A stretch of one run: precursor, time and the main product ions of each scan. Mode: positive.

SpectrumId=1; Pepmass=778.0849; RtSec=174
#MZ	Rel. Int.
175.9905	23
223.8800	28
296.8275	24
317.9256	16
368.7127	16
384.9429	17
454.6715	14
521.9136	17
557.7847	14
561.9841	13
562.9139	13
629.7755	12
644.8266	16
692.5025	13
693.8930	13
693.9907	100
694.9910	18
729.9227	17
736.0273	22
736.5815	35
762.9373	18
778.0776	21

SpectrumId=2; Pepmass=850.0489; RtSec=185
#MZ	Rel. Int.
223.9948	8
228.9098	9
265.0150	7
276.9819	9
319.9586	7
320.9153	6
331.8371	7
369.9501	6
431.9439	9
439.9919	7
451.8945	7
452.9440	7
469.9590	6
543.9604	7
675.9827	30
676.0797	8
808.0046	100
809.0034	14
810.0112	10
810.0469	11
842.0144	7
850.0542	59

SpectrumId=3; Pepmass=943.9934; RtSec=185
#MZ	Rel. Int.
161.0180	4
234.0180	11
290.2979	4
407.9942	12
470.7910	12
489.9839	10
530.6727	10
555.7126	23
576.6168	15
641.7773	5
664.8144	4
700.9920	5
717.6956	5
741.8385	11
801.8732	9
840.8473	12
944.0023	100

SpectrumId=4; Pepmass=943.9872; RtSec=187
#MZ	Rel. Int.
314.8603	7
330.9791	4
421.8965	13
427.1050	13
466.8394	5
571.3167	8
589.9534	9
591.2547	6
683.5749	11
705.8738	5
762.5905	11
770.7651	3
890.7261	5
943.9865	100

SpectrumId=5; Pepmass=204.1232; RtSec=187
#MZ	Rel. Int.
146.0960	21
163.9395	19
186.1185	3
186.9547	24
204.1259	100

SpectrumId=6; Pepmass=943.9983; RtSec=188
#MZ	Rel. Int.
83.0441	10
164.9284	11
301.1278	8
395.7996	2
450.8927	7
513.2390	9
588.9375	9
593.8366	6
642.7175	8
696.6652	6
697.8184	9
736.2029	5
795.9921	5
809.9553	3
829.9278	4
835.6194	7
943.9970	100

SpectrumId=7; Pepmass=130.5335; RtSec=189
#MZ	Rel. Int.
88.9801	100

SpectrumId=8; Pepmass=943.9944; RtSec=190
#MZ	Rel. Int.
320.0558	7
323.1729	13
530.8148	9
568.5857	11
586.6798	8
610.9048	8
615.8329	8
691.1052	10
714.4436	8
721.0289	11
747.0104	17
779.4159	10
803.8263	4
808.0095	8
836.8837	8
889.8349	8
898.9581	12
940.5921	11
943.9969	100

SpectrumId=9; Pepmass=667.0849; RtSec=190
#MZ	Rel. Int.
129.0509	9
193.0509	7
288.0065	6
291.9368	4
337.9873	6
351.9595	9
371.9417	8
392.8860	7
393.9698	15
394.3419	8
416.0162	4
417.1774	4
475.9986	9
539.9904	5
545.8231	5
589.9532	4
622.0336	100
623.0278	14
623.1058	6
624.0141	5
647.8848	3
656.8378	4

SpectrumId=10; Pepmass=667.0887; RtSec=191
#MZ	Rel. Int.
232.9452	6
267.9438	9
271.9925	10
274.9392	7
279.1945	8
324.7392	9
362.9601	10
374.9375	9
391.9815	9
455.9880	10
477.9865	10
538.4741	6
574.0406	6
591.0503	6
591.7624	8
622.0275	100
622.2358	7
622.9882	7
623.0261	13
623.9832	6
624.0376	9
626.4012	5

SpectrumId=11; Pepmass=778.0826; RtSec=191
#MZ	Rel. Int.
200.9126	14
225.9619	22
226.1061	23
327.9895	28
338.9331	16
405.9215	14
412.7350	9
449.1742	17
451.8866	14
537.7733	23
561.9731	12
568.7444	15
632.9664	23
657.8011	18
693.9930	100
694.1057	17
694.9916	8
721.2397	17
736.0662	32
737.0624	23
778.0838	39

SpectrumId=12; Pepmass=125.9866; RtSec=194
#MZ	Rel. Int.
84.9574	100

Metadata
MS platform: maXis
Study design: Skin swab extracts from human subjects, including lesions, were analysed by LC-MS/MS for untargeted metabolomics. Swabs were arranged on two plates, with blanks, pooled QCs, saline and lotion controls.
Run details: run type: blank
Project: skin swabs
